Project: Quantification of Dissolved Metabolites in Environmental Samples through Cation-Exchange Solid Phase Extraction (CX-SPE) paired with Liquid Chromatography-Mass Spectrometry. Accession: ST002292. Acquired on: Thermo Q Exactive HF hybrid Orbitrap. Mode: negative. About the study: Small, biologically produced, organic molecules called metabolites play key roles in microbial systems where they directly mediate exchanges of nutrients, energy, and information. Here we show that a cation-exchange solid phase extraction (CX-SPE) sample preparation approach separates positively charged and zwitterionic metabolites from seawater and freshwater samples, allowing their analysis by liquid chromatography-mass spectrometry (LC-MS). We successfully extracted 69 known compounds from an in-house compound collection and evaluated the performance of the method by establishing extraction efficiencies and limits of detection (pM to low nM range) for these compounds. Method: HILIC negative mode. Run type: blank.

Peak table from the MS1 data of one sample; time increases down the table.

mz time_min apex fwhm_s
128.054 3.10 1.0e5 14
130.057 3.12 5.4e4 14
157.991 3.15 1.5e5 9
243.008 3.15 6.0e4 13
202.020 3.20 1.5e5 62
303.034 3.20 5.3e4 9
284.024 3.22 7.8e4 15
167.053 3.23 1.4e5 6
217.997 3.23 9.5e4 23
120.975 3.23 6.2e4 8
61.998 3.25 7.5e4 12
212.020 3.25 6.7e4 19
242.997 3.25 5.4e4 15
379.139 3.25 5.0e4 39
147.067 3.26 4.0e5 4
150.067 3.26 4.0e5 8
157.051 3.26 3.9e5 7
186.078 3.26 3.8e5 4
159.067 3.26 3.8e5 6
110.035 3.26 3.6e5 9
123.056 3.26 3.6e5 20
122.035 3.26 3.5e5 3
66.009 3.26 3.4e5 7
134.035 3.26 3.2e5 20
175.062 3.26 3.0e5 4
124.051 3.26 3.0e5 19
144.056 3.26 2.8e5 4
138.067 3.26 2.8e5 4
90.009 3.26 2.7e5 4
107.024 3.26 2.7e5 5
95.024 3.26 2.6e5 13
173.083 3.26 2.5e5 4
162.067 3.26 2.4e5 4
177.078 3.26 2.3e5 4
135.067 3.26 2.3e5 7
108.056 3.26 2.3e5 8
146.072 3.26 2.2e5 6
93.008 3.26 2.2e5 4
161.083 3.26 2.2e5 4
162.078 3.26 2.2e5 4
